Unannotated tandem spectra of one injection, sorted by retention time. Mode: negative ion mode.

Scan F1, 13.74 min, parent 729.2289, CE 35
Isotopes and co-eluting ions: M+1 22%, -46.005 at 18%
mid (5-30%): 387.3176; 446.9756; 709.6475
high (>30%): 225.1513; 601.3419; 665.3463; 710.7383

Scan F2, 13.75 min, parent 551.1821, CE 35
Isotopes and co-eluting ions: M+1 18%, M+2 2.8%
high (>30%): 209.0325

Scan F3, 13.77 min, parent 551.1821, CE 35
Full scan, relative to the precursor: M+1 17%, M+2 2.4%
high (>30%): 209.1073

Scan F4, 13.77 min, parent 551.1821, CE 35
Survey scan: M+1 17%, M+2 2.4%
high (>30%): 209.0092

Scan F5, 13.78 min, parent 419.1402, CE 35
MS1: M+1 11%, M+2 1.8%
high (>30%): 209.1805

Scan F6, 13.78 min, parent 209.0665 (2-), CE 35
low (<5%): 98.9706; 114.9251
mid (5-30%): 84.9818; 86.8994; 111.0381; 140.9775
high (>30%): 128.9181; 158.9313

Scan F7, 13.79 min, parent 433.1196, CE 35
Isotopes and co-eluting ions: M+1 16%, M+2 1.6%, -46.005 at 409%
low (<5%): 203.9129
mid (5-30%): 346.4005; 415.1474
high (>30%): 345.1857; 389.0576

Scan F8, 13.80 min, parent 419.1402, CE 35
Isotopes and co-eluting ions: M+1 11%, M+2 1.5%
mid (5-30%): 400.9272
high (>30%): 209.1090

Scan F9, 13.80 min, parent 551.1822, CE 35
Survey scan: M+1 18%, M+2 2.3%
high (>30%): 209.0384; 210.1000

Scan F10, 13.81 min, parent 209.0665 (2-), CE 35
low (<5%): 114.8189
mid (5-30%): 84.9274; 86.8883; 98.9088; 110.9073; 141.0234
high (>30%): 128.9267; 158.9879

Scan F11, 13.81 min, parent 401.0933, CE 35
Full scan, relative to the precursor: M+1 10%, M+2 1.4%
low (<5%): 213.1796
mid (5-30%): 209.1954; 267.1632; 325.3990; 354.0284
high (>30%): 307.1824; 383.1990

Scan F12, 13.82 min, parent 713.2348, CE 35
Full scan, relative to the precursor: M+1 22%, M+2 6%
high (>30%): 209.0367; 503.3374

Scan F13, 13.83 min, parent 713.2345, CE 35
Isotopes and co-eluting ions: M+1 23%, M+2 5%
high (>30%): 209.0665; 503.2653

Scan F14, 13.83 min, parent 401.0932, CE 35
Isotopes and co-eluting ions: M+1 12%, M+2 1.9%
mid (5-30%): 383.0595
high (>30%): 209.0181

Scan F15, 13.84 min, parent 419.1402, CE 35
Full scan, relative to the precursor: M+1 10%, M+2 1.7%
mid (5-30%): 271.1219; 289.1746
high (>30%): 175.0140; 209.1592; 302.9283; 320.8855; 358.4417; 400.4679; 401.1866

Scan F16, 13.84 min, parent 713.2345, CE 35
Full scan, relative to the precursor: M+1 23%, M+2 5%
mid (5-30%): 209.9688; 326.9095; 445.9216; 500.3287; 572.3103
high (>30%): 362.2098

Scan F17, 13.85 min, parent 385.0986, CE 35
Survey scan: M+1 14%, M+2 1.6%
high (>30%): 175.0382; 209.0664

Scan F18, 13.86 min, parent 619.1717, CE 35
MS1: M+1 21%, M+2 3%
low (<5%): 310.2322
mid (5-30%): 411.2421; 453.2755; 525.3016; 575.3886; 601.2546
high (>30%): 429.3018; 471.3348; 543.2370; 587.2658

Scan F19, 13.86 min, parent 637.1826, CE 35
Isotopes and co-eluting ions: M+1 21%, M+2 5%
low (<5%): 325.1570
mid (5-30%): 347.2574; 431.3314; 503.2928; 505.3008; 515.5500; 586.5000
high (>30%): 295.0951; 619.5672

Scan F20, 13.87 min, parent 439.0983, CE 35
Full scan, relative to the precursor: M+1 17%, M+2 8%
mid (5-30%): 217.2500; 377.1136; 394.2167; 395.4128
high (>30%): 241.0096; 263.2444; 275.2191; 393.1463; 421.0397

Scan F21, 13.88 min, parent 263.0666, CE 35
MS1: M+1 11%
high (>30%): 245.0262

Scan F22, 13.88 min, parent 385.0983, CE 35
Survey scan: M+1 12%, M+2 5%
low (<5%): 325.0902; 339.2742; 342.2058
mid (5-30%): 209.0768; 343.1300; 367.1147
high (>30%): 174.9982

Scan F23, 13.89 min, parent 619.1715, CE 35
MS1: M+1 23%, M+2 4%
low (<5%): 309.2809; 310.1928; 575.2779
mid (5-30%): 411.2042; 453.2552; 525.3514; 569.2491
high (>30%): 429.3152; 471.3273; 543.2636; 587.2669; 601.3621

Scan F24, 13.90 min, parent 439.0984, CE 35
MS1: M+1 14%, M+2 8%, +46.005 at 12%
mid (5-30%): 196.9143; 231.0406; 349.0861; 377.4662; 421.3877
high (>30%): 241.0288; 274.8196

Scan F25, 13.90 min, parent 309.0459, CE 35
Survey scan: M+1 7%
low (<5%): 213.0362
mid (5-30%): 114.8674; 129.0556; 145.0919; 161.0282; 174.9724; 179.0622; 180.9691; 256.2534
high (>30%): 132.9523; 257.1478; 275.2056; 291.0379

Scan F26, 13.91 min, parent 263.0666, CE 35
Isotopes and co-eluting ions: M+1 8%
high (>30%): 245.0586

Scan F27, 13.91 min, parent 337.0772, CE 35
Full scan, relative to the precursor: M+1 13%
high (>30%): 277.0996

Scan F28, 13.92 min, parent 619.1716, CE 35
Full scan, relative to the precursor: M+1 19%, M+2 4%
low (<5%): 393.2258; 569.3187
mid (5-30%): 309.2506; 411.2374; 453.2458; 471.3227; 525.3246
high (>30%): 429.2861; 543.2883; 587.3353; 601.2584

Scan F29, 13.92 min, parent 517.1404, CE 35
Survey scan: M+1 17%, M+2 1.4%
mid (5-30%): 293.2040; 385.2994; 441.1212; 473.4870
high (>30%): 253.1941; 357.2717; 359.3920; 429.0341

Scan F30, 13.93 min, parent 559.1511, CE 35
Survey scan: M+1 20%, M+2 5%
mid (5-30%): 174.8801; 250.7881; 275.2021; 317.1996; 339.2737; 341.0392; 351.1406; 382.2144; 397.3141; 442.8851
high (>30%): 240.9805; 307.1086; 383.1928; 541.4345

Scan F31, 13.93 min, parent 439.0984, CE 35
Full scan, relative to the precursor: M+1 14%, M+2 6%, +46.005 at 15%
low (<5%): 315.0157
mid (5-30%): 198.9519; 216.9482; 231.2335; 259.2451; 287.2117; 299.1900; 307.2698; 351.0861; 377.3067; 379.1086; 395.3368; 420.1169; 421.2245
high (>30%): 241.1498

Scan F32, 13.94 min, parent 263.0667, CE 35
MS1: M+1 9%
low (<5%): 227.1111
high (>30%): 245.0426

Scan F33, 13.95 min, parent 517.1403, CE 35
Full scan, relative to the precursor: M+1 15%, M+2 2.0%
mid (5-30%): 264.9807; 280.9487; 384.2878; 405.0922; 451.3660
high (>30%): 429.0963; 455.5410

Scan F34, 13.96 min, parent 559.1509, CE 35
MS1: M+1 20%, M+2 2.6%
mid (5-30%): 221.0674; 237.1560; 241.0154; 275.2407; 307.3039; 309.0584; 339.1804; 461.4651; 477.5595; 507.3272; 515.1912; 522.2304; 529.7236
high (>30%): 180.8890; 394.2860; 541.3048

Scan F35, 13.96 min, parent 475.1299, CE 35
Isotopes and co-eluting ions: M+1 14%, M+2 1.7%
mid (5-30%): 234.8392; 244.9865; 328.2801; 337.0601; 341.0968; 343.3378; 395.3966; 430.3262; 431.1164; 439.0933
high (>30%): 133.0154; 180.9491; 223.1369; 275.1138; 413.3702; 428.7965; 441.9714; 457.1734

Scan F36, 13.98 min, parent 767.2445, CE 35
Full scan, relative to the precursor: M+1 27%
high (>30%): 383.2819

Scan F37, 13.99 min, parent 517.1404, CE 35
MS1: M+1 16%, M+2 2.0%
low (<5%): 281.0208; 345.3057; 499.3188
mid (5-30%): 312.3812; 340.9610; 443.3187; 487.4505
high (>30%): 429.1435; 473.3526

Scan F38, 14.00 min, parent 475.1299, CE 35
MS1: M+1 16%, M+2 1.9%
mid (5-30%): 157.2034; 191.0168; 244.1731; 259.1646; 305.1292; 313.3700; 343.0645; 344.1424; 345.3232; 352.9727; 395.1580; 429.3084; 440.1515; 442.8845
high (>30%): 132.9900; 339.3400; 361.3029; 457.2175

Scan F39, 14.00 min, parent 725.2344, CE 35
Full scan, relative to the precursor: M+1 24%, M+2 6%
high (>30%): 383.1655

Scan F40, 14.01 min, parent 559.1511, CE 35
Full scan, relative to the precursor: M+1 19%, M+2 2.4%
mid (5-30%): 275.1389; 337.1597; 340.8818; 382.7736; 411.1103; 425.0394; 427.2460; 437.1978; 479.4982; 515.5503
high (>30%): 241.1110; 249.2846; 251.0174; 307.0371; 339.1923; 412.1079; 428.9761; 443.1940

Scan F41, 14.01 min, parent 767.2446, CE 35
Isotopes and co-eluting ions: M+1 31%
mid (5-30%): 245.1338; 263.3182; 643.1126
high (>30%): 383.2108

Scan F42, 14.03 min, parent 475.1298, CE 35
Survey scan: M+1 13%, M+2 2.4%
mid (5-30%): 175.1023; 275.1414; 287.1992; 300.8181; 312.9892; 326.1243; 341.3568; 343.0199; 374.8060; 385.3103; 387.1234; 432.3782
high (>30%): 132.9683; 339.0851; 384.1598; 395.1741; 457.4458; 466.1461

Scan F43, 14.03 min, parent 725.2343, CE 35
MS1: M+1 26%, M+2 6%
high (>30%): 383.1738

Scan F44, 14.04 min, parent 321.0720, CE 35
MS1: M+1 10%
mid (5-30%): 261.0517
high (>30%): 241.0955; 303.0256

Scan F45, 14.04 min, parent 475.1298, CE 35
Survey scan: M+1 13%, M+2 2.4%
mid (5-30%): 246.8734; 258.8914; 340.3787; 359.1992; 382.9754; 387.0595; 398.3528; 431.2818; 457.3564
high (>30%): 341.9321; 346.1898; 355.1952; 372.1456; 373.0693; 375.0925; 386.1908; 413.1578; 458.2542

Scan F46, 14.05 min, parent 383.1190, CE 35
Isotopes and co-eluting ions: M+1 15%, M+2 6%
low (<5%): 193.0461; 243.2151; 247.0179; 275.2186; 277.1062
mid (5-30%): 128.8784; 161.0108; 265.1314; 307.2116; 321.1478; 347.2379
high (>30%): 113.0039; 156.9690; 174.9807; 207.1447; 323.2490; 341.2582; 365.2422

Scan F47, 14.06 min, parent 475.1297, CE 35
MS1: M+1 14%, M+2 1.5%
mid (5-30%): 134.1437; 235.0958; 298.0744; 300.1166; 301.1781; 311.2859; 345.0933; 354.0920; 359.4449; 413.0570; 430.1812; 432.3262; 438.4492; 439.9696
high (>30%): 457.2572

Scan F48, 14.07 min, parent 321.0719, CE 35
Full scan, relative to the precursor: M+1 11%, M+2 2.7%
mid (5-30%): 260.9486
high (>30%): 241.0959; 303.0302

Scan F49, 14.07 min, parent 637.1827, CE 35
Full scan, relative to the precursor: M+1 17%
low (<5%): 521.2172; 547.3253
mid (5-30%): 251.0711; 253.2021; 287.1118; 302.9926; 344.8510; 390.9838; 421.1072; 473.1284; 503.2384; 507.8749; 539.4755; 543.1096; 555.3211; 593.1419
high (>30%): 295.1762; 619.2286

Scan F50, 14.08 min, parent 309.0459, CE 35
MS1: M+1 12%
mid (5-30%): 129.0513; 133.0113; 145.0455; 160.9225; 178.9905; 181.0701; 213.0373
high (>30%): 257.0398; 275.1527; 291.1011

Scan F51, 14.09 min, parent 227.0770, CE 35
mid (5-30%): 128.9474
high (>30%): 181.0285

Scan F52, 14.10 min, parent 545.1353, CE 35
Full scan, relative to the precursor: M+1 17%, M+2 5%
mid (5-30%): 203.0936; 207.0557; 273.0949; 341.1191; 345.0348; 355.1874; 413.1584; 439.3907; 467.3754; 485.0956; 501.8295; 503.1426; 527.2328; 528.1535
high (>30%): 333.0361; 351.2188; 369.3784; 431.0954

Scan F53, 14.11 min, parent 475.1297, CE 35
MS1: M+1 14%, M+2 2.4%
mid (5-30%): 181.1011; 189.2205; 253.1297; 255.7985; 273.9699; 343.1997; 345.4093; 385.9552; 400.3563; 456.1248
high (>30%): 134.0408; 146.9327; 302.3529; 311.3255; 342.2286; 432.1766; 457.1575; 457.9328

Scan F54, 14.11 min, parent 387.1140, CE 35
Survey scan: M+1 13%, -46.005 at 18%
high (>30%): 341.1541

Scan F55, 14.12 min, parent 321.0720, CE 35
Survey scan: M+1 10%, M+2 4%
mid (5-30%): 260.9750
high (>30%): 241.0667; 303.0583

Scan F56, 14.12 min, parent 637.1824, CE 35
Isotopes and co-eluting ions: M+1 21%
low (<5%): 485.3545; 541.0672; 593.0496
mid (5-30%): 477.3859; 501.5762; 503.5082; 533.1697; 547.1688; 619.5845
high (>30%): 295.2725

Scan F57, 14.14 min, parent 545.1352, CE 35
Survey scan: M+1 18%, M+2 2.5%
mid (5-30%): 351.2198; 403.2518; 411.2604; 429.5189; 463.5428; 485.2059; 503.2739
high (>30%): 203.0722; 206.9049; 272.9860; 333.1437; 345.3945; 369.2747; 413.1967; 425.1340; 431.4401; 447.3298; 527.3364

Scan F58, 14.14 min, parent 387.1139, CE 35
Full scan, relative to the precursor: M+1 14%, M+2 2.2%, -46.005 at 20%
high (>30%): 341.1609

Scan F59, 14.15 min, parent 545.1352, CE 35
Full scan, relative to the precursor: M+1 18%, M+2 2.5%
low (<5%): 273.1615
mid (5-30%): 201.0302; 337.9962; 351.9896; 370.1866; 432.0137; 474.0972; 485.3795; 502.1967
high (>30%): 202.9005; 204.0692; 346.2500; 369.2610; 493.8754

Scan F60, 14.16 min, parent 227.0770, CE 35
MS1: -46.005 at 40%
mid (5-30%): 129.0421
high (>30%): 181.0137

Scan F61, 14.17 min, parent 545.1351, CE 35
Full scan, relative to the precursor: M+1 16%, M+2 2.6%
low (<5%): 340.9240; 397.2744; 457.2436
mid (5-30%): 333.0297; 345.0735; 351.3053; 369.0912; 412.8560; 430.9848; 527.4841
high (>30%): 203.0851

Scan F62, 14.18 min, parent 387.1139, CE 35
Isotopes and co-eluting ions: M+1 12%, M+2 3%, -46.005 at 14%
high (>30%): 341.1815

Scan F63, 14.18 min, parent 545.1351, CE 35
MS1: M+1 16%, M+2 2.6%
low (<5%): 431.4257; 470.4064
mid (5-30%): 204.1467; 278.9337; 342.1476; 345.1738; 411.9789; 503.7857; 528.0579
high (>30%): 202.9874

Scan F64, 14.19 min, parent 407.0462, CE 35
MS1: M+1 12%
mid (5-30%): 147.0025; 229.1959; 256.8339; 258.2317; 267.2644; 286.9688; 319.2741; 349.2051; 361.9406; 363.1623; 371.1941
high (>30%): 202.9687; 258.9842; 309.0393; 345.1408; 389.1139

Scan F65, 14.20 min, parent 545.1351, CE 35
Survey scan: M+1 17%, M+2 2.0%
low (<5%): 294.2249; 484.3160; 528.1525
mid (5-30%): 207.0346; 273.0915; 302.1642; 334.0483; 342.3300; 350.0027; 352.2236; 433.1993; 439.9309; 485.0945; 499.9061; 529.3896
high (>30%): 203.0909; 204.0408; 369.2946

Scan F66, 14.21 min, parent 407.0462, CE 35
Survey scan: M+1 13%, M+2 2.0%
low (<5%): 127.0813; 170.9976; 319.2137; 347.0947
mid (5-30%): 199.1385; 244.8507; 258.8299; 273.1409; 316.1053; 321.2576; 335.8812; 361.0536; 371.4277; 379.3462
high (>30%): 202.9219; 389.1578

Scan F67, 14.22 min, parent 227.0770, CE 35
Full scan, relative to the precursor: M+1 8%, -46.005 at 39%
high (>30%): 181.0830

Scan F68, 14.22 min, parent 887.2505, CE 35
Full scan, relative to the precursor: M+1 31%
low (<5%): 725.1588
mid (5-30%): 425.3378; 433.2070; 636.9187; 682.1522; 690.3268; 789.3120; 857.3899
high (>30%): 383.2907; 683.4037

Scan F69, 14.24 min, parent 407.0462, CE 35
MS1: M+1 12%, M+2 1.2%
low (<5%): 240.0200
mid (5-30%): 197.1919; 287.2640; 327.1820; 388.0656; 389.0661
high (>30%): 202.9975; 259.1578

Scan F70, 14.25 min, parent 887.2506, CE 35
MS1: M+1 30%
mid (5-30%): 385.8621; 485.3693; 544.7098; 579.2237; 622.8873; 673.3760; 681.7011; 683.3265; 843.3057; 843.9326; 857.2831
high (>30%): 383.2882; 651.6425; 869.4644

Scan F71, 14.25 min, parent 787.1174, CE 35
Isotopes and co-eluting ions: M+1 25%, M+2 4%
low (<5%): 314.9990; 456.3140
mid (5-30%): 222.8742; 246.9084; 383.2858; 479.3032; 545.2549; 583.1416
high (>30%): 427.2697; 445.1647

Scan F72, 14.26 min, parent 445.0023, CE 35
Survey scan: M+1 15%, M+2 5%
high (>30%): 202.9693

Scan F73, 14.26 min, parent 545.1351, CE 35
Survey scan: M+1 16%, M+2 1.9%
low (<5%): 204.1875
mid (5-30%): 199.2173; 375.2473; 397.2283; 401.4008; 443.0786; 449.3657; 467.1105; 510.8489
high (>30%): 203.0023; 205.1521; 343.1019; 412.9943

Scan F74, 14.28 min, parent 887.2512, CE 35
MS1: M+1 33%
mid (5-30%): 579.5914; 643.2103; 645.3547; 683.0803; 715.2548; 753.4577; 795.0767; 869.0613
high (>30%): 383.2322; 843.5139

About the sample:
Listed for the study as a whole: Petroselinum crispum, blank sample
MS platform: LTQ-FT (Thermo Fisher Scientific)
Sample: organism: Petroselinum crispum; tissue: root; treatment: cultivation shelf grown, 15N labeled
Dataset: LC-MS analysis of parsley
